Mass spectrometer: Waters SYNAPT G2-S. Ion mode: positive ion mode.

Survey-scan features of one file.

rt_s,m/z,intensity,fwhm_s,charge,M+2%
91,120.019,2.5e3,12,-,-
91,135.030,2.1e3,12,-,-
91,230.157,1.5e3,25,-,-
91,193.003,1.4e3,12,-,-
91,122.023,1.2e3,17,-,-
91,173.960,1.1e3,24,-,-
91,275.992,1.1e3,40,-,-
91,246.050,9.5e2,17,-,-
91,279.039,9.3e2,15,-,-
91,295.009,7.8e2,20,-,-
91,329.024,6.9e2,20,-,-
91,156.077,4.0e2,28,-,-
95,353.039,1.7e3,15,-,-
95,236.970,1.5e3,12,-,-
95,368.003,1.4e3,15,-,-
95,267.988,1.3e3,15,-,-
95,400.029,1.2e3,12,-,-
95,108.044,7.2e2,15,-,-
95,222.959,6.8e2,40,-,-
95,161.096,5.5e2,45,-,-
95,280.995,4.7e2,45,-,-
95,178.933,4.0e2,28,-,-
100,209.939,7.7e2,28,-,-
100,193.131,5.1e2,37,-,-
100,144.981,3.4e2,28,-,-
103,144.044,3.9e2,17,-,-
108,194.117,1.5e3,20,-,-
108,249.061,1.1e3,40,-,-
108,227.884,9.0e2,25,-,-
108,286.920,8.7e2,25,-,-
108,193.916,6.8e2,37,-,-
108,196.911,6.5e2,20,-,-
108,131.951,5.1e2,20,-,-
108,135.992,4.4e2,49,-,-
108,124.956,4.3e2,60,-,-
108,133.912,4.1e2,40,-,-
108,209.965,3.6e2,17,-,-
111,262.134,2.8e3,25,-,-
111,142.065,2.5e3,52,-,-
111,170.997,1.0e3,24,-,-
111,275.072,8.5e2,28,-,-
111,137.964,3.8e2,45,-,-
116,117.057,2.9e3,25,-,-
116,230.095,2.0e3,15,-,-
123,551.281,2.8e3,12,-,-
123,251.136,2.2e3,12,-,-
123,326.207,1.9e3,16,-,-
123,205.097,1.8e3,41,-,-
123,407.226,1.5e3,21,-,-
123,381.224,1.4e3,37,-,-
123,601.332,1.3e3,29,-,-
123,293.189,1.3e3,25,-,-
123,213.123,1.2e3,44,-,-
123,286.175,1.0e3,20,-,-
123,199.180,7.1e2,199,-,-
123,267.133,6.6e2,25,-,-
128,132.102,2.6e3,34,-,-
128,347.220,2.5e3,17,-,-
128,130.065,2.3e3,37,-,-
128,345.205,2.1e3,29,-,-
128,379.205,2.1e3,24,-,-
128,363.215,1.8e3,21,-,-
128,259.114,1.7e3,29,-,-
128,405.223,1.6e3,29,-,-
128,115.054,1.6e3,29,-,-
128,303.141,1.5e3,33,-,-
128,285.182,1.4e3,17,-,-
128,155.082,1.1e3,25,-,-
128,187.107,1.1e3,37,-,-
128,189.123,7.9e2,20,-,-
128,213.160,6.6e2,17,-,-
128,104.051,6.6e2,34,-,-
128,141.071,6.1e2,24,-,-
128,159.115,5.8e2,37,-,-
132,360.195,2.7e3,37,-,-
132,332.206,2.4e3,21,-,-
132,573.320,2.3e3,17,-,-
132,212.089,2.0e3,25,-,-
132,136.076,1.8e3,32,-,-
132,407.238,1.7e3,25,-,-
132,147.077,1.4e3,21,-,-
132,419.202,1.4e3,29,-,-
132,130.050,1.4e3,36,-,-
132,215.139,1.3e3,29,-,-
132,195.121,1.0e3,29,-,-
132,486.290,8.4e2,21,-,-
132,311.145,7.4e2,29,-,-
132,171.114,6.1e2,21,-,-
132,222.961,5.2e2,32,-,-
137,329.209,2.7e3,22,-,-
137,239.148,1.9e3,33,-,-
137,361.196,1.3e3,33,-,-
137,351.138,1.1e3,29,-,-
137,114.091,9.0e2,24,-,-
137,148.004,5.9e2,57,-,-
140,442.266,1.9e3,17,-,-
140,213.110,1.7e3,16,-,-
140,223.093,1.1e3,29,-,-
140,414.268,8.0e2,54,-,-
140,183.100,5.9e2,25,-,-
140,397.240,5.6e2,29,-,-
145,387.162,1.5e3,17,-,-
145,467.188,1.1e3,29,-,-
145,360.188,1.1e3,33,-,-
145,385.243,1.0e3,33,-,-
145,546.283,6.8e2,25,-,-
149,309.189,2.2e3,24,-,-
149,171.099,1.4e3,24,-,-
149,158.096,7.3e2,17,-,-
152,362.205,1.4e3,17,-,-
152,156.043,1.2e3,34,-,-
152,251.126,1.0e3,17,-,-
152,154.966,5.9e2,57,-,-
152,215.141,5.0e2,45,-,-
152,547.282,5.0e2,45,-,-
157,364.216,5.3e2,29,-,-
161,391.193,2.2e3,32,-,-
161,399.200,1.6e3,34,-,-
161,311.199,1.3e3,62,-,-
166,235.150,1.0e3,29,-,-
166,343.189,8.4e2,20,-,-
166,315.194,4.4e2,36,-,-
169,174.128,5.1e2,57,-,-
169,125.973,3.8e2,186,-,-
174,405.222,2.0e3,24,-,-
174,435.217,9.2e2,17,-,-
174,177.901,3.9e2,36,-,-
177,331.226,1.4e3,33,-,-
177,279.092,1.4e3,191,-,-
177,140.993,1.0e3,32,-,-
177,442.210,6.3e2,24,-,-
177,291.862,6.2e2,33,-,-
177,399.258,6.1e2,24,-,-
177,197.918,5.2e2,29,-,-
181,439.288,8.6e2,20,-,-
181,116.974,8.2e2,33,-,-
181,211.145,6.5e2,33,-,-
181,136.075,4.4e2,20,-,-
186,389.228,2.9e3,15,-,-
186,269.188,1.9e3,25,-,-
186,479.243,1.0e3,37,-,-
186,348.171,7.8e2,24,-,-
186,207.099,7.6e2,24,-,-
186,223.095,5.9e2,25,-,-
186,243.884,5.4e2,65,-,-
186,251.899,4.3e2,57,-,-
189,307.170,6.9e2,24,-,-
189,209.937,6.1e2,61,-,-
189,237.938,4.7e2,40,-,-
189,391.173,3.7e2,32,-,-
189,225.911,2.8e2,37,-,-
194,299.201,1.1e3,24,-,-
194,270.907,7.8e2,206,-,-
194,133.076,3.4e2,24,-,-
198,166.086,2.3e3,13,-,-
198,118.065,1.3e3,40,-,-
198,221.074,1.0e3,20,-,-
198,543.291,5.2e2,44,-,-
198,275.886,2.5e2,15,-,-
202,102.013,1.0e3,239,-,-
202,370.184,7.5e2,24,-,-
202,301.074,7.2e2,212,-,-
202,291.858,6.2e2,158,-,-
202,250.953,5.3e2,158,-,-
202,173.930,4.9e2,146,-,-
202,193.929,4.0e2,28,-,-
202,144.982,3.7e2,37,-,-
202,241.104,3.4e2,28,-,-
206,345.205,2.1e3,17,-,-
206,271.150,1.2e3,24,-,-
206,376.221,9.5e2,20,-,-
206,209.945,3.4e2,20,-,-
206,199.095,3.0e2,28,-,-
209,437.233,2.3e3,24,-,-
209,234.149,2.0e3,25,-,-
209,144.077,1.7e3,20,-,-
209,158.097,3.9e2,20,-,-
209,168.918,2.8e2,44,-,-
209,139.963,2.5e2,28,-,-
214,110.975,8.3e2,32,-,-
214,138.970,7.0e2,37,-,-
214,381.078,6.7e2,37,-,-
214,336.133,3.8e2,20,-,-
218,229.140,3.0e3,28,1,-
218,243.120,1.1e3,20,-,-
218,179.990,5.6e2,109,-,-
218,113.940,5.2e2,82,-,-
218,287.915,4.0e2,28,-,-
218,307.083,3.3e2,68,-,-
223,184.885,1.5e3,231,-,-
223,391.229,7.8e2,12,-,-
223,347.157,7.7e2,20,-,-
223,138.986,5.0e2,37,-,-
223,225.109,4.4e2,25,-,-
223,218.865,2.9e2,97,-,-
223,158.003,2.7e2,60,-,-
223,216.931,1.7e2,28,-,-
226,210.931,3.9e2,77,-,-
226,220.932,3.2e2,32,-,-
226,239.957,2.8e2,28,-,-
231,166.089,2.4e3,32,-,-
231,210.114,2.2e3,15,-,-
231,188.102,2.0e3,12,-,-
231,193.917,8.5e2,77,-,-
231,213.922,6.6e2,73,-,-
231,220.111,5.7e2,171,-,-
231,109.969,5.2e2,170,-,-
231,246.893,5.2e2,138,-,-
231,140.990,4.4e2,49,-,-
231,177.901,4.0e2,138,-,-
231,255.878,3.5e2,35,-,-
231,285.184,2.8e2,37,-,-
234,435.170,1.8e3,12,-,-
234,118.065,1.2e3,28,-,-
234,213.890,6.8e2,102,-,-
234,777.426,6.4e2,45,-,-
234,331.882,5.4e2,45,-,-
234,196.886,4.9e2,122,-,-
234,288.864,3.4e2,44,-,-
234,273.856,3.4e2,32,-,-
234,159.117,3.1e2,52,-,-
234,248.903,2.7e2,73,-,-
234,329.845,2.4e2,37,-,-
238,806.938,1.4e3,20,-,-
238,138.990,9.9e2,127,-,-
238,357.840,4.8e2,93,-,-
238,243.889,3.6e2,23,-,-
238,288.924,3.3e2,20,-,-
238,234.862,3.3e2,28,-,-
238,221.115,3.2e2,28,-,-
243,192.930,6.5e2,116,-,-
243,414.212,4.0e2,20,-,-
243,219.926,3.9e2,43,-,-
243,435.251,3.4e2,20,-,-
243,253.105,2.4e2,25,-,-
246,251.903,6.0e2,48,-,-
246,166.958,5.5e2,90,-,-
246,247.887,3.6e2,40,-,-
246,288.917,3.1e2,53,-,-
246,215.087,2.8e2,32,-,-
251,777.921,5.8e2,61,-,-
251,193.949,2.5e2,32,-,-
254,569.309,2.3e3,13,-,-
254,133.086,2.2e3,13,-,-
254,125.986,1.1e3,236,-,-
254,217.859,5.7e2,185,-,-
254,331.225,4.9e2,32,-,-
254,101.964,4.7e2,113,-,-
254,554.272,4.3e2,20,-,-
254,258.885,4.2e2,52,-,-
254,124.059,4.0e2,141,-,-
254,385.837,4.0e2,56,-,-
254,206.948,3.4e2,89,-,-
254,120.081,3.1e2,36,-,-
254,220.934,3.0e2,32,-,-
254,158.095,2.8e2,25,-,-
259,112.966,5.4e2,150,-,-
259,156.965,3.8e2,89,-,-
259,285.881,3.5e2,45,-,-
259,193.911,3.4e2,32,-,-
259,130.008,2.9e2,90,-,-
259,125.965,2.7e2,36,-,-
263,184.884,1.5e3,43,1,-
263,391.190,1.1e3,17,-,-
263,755.112,8.5e2,33,-,-
263,217.892,3.2e2,45,-,-
266,279.863,7.9e2,130,-,-
266,127.970,3.2e2,32,-,-
266,249.109,2.9e2,48,-,-
266,124.087,2.8e2,20,-,-
266,116.962,2.2e2,32,-,-
271,181.932,2.0e3,232,-,-
271,257.135,1.7e3,16,-,-
271,269.908,1.2e3,53,-,-
271,237.108,1.1e3,21,-,-
271,233.075,6.6e2,33,-,-
271,251.898,4.4e2,32,-,-
271,119.088,4.1e2,73,-,-
271,182.961,3.9e2,158,-,-
271,127.978,3.8e2,85,-,-
271,375.849,3.1e2,126,-,-
271,292.858,3.0e2,48,-,-
271,179.107,2.7e2,32,-,-
274,151.922,2.9e3,236,-,-
274,214.917,6.1e2,76,-,-
274,124.956,5.6e2,154,-,-
274,193.932,5.4e2,48,-,-
274,436.224,4.9e2,28,-,-
274,209.946,4.1e2,60,-,-
274,127.979,3.6e2,102,-,-
274,165.922,3.4e2,53,-,-
274,145.101,2.2e2,45,-,-
279,536.260,8.4e2,25,-,-
279,131.950,8.4e2,96,-,-
279,237.938,5.4e2,48,-,-
279,275.887,5.3e2,113,-,-
279,187.126,4.8e2,73,-,-
279,282.220,4.7e2,109,-,-
279,154.967,4.3e2,93,-,-
279,234.861,3.8e2,36,-,-
279,174.938,3.6e2,81,-,-
279,199.942,3.1e2,41,-,-
279,234.941,3.0e2,48,-,-
279,119.957,2.5e2,73,-,-
283,309.936,1.8e3,219,1,-
283,552.224,5.5e2,15,-,-
283,144.992,4.7e2,141,-,-
283,130.064,4.1e2,28,-,-
283,335.124,2.6e2,36,-,-
283,541.275,2.0e2,45,-,-
287,428.229,1.2e3,15,-,-
287,222.959,8.0e2,198,-,-
287,365.102,6.2e2,61,-,-
287,201.863,2.6e2,32,-,-
287,100.932,2.5e2,28,-,-
287,149.954,2.0e2,52,-,-
291,142.966,1.5e3,244,-,-
291,514.280,1.2e3,25,1,-
291,124.956,7.7e2,81,-,-
291,247.891,7.2e2,129,-,-
291,830.438,5.8e2,25,-,-
291,210.939,4.8e2,56,-,-
291,140.989,4.3e2,52,-,-
291,287.918,4.3e2,76,-,-
291,101.957,4.1e2,65,-,-
291,168.917,3.9e2,60,-,-
291,142.989,3.0e2,56,-,-
291,210.929,2.2e2,28,-,-
294,188.937,9.1e2,113,-,-
294,150.914,7.5e2,121,-,-
294,193.130,5.5e2,68,-,-
294,185.926,4.3e2,141,-,-
294,255.878,3.6e2,85,-,-
294,313.880,3.4e2,76,-,-
294,221.077,2.5e2,56,-,-
294,260.886,2.3e2,43,-,-
299,177.128,2.1e3,23,-,-
299,116.975,8.2e2,40,-,-
299,414.270,6.3e2,40,-,-
299,201.887,5.0e2,113,-,-
299,596.298,4.8e2,28,-,-
299,301.139,3.3e2,20,-,-
299,552.256,2.2e2,35,-,-
302,196.912,1.0e3,170,-,-
302,138.964,7.7e2,207,-,-
302,235.132,6.1e2,48,-,-
302,193.132,5.6e2,73,-,-
302,331.885,4.4e2,77,-,-
302,217.884,4.4e2,45,-,-
302,145.930,3.6e2,116,-,-
302,110.960,2.8e2,56,-,-
307,236.938,2.6e3,248,-,-
307,209.927,1.6e3,207,-,-
307,156.890,1.2e3,215,-,-
307,215.889,7.1e2,81,-,-
307,114.965,5.1e2,48,-,-
307,115.979,3.7e2,96,-,-
307,158.002,3.6e2,56,-,-
307,130.008,3.1e2,36,-,-
307,273.890,3.0e2,65,-,-
307,339.832,2.8e2,96,-,-
311,250.899,2.4e3,207,-,-
311,179.917,9.7e2,190,-,-
311,242.889,7.1e2,100,-,-
311,124.976,3.7e2,89,-,-
311,128.971,3.6e2,28,-,-
311,110.009,3.5e2,133,-,-
311,545.281,3.4e2,45,-,-
311,141.071,3.2e2,85,-,-
311,263.907,3.2e2,21,-,-
311,178.909,3.1e2,98,-,-
311,410.208,2.2e2,28,-,-
315,133.064,2.1e3,15,-,-
315,269.911,1.4e3,162,-,-
315,223.906,1.0e3,170,-,-
315,135.992,8.3e2,65,-,-
315,361.181,7.0e2,28,-,-
315,133.912,4.7e2,141,-,-
315,185.885,4.5e2,36,-,-
315,171.099,3.3e2,73,-,-
315,234.863,3.1e2,45,-,-
315,303.883,2.5e2,28,-,-
315,226.951,2.2e2,52,-,-
319,192.948,2.1e3,227,-,-
319,117.935,1.9e3,257,-,-
319,172.977,1.4e3,69,-,-
319,191.932,9.2e2,33,-,-
319,149.907,8.0e2,85,-,-
319,213.922,6.9e2,68,-,-
319,102.954,6.5e2,231,-,-
319,179.990,5.3e2,85,-,-
319,201.073,3.4e2,36,-,-
319,328.877,2.6e2,20,-,-
319,295.865,2.1e2,28,-,-
322,307.860,8.4e2,150,-,-
322,262.858,6.6e2,53,-,-
322,288.862,5.7e2,48,-,-
322,149.022,3.4e2,45,-,-
322,251.126,2.2e2,20,-,-
322,309.869,2.1e2,25,-,-
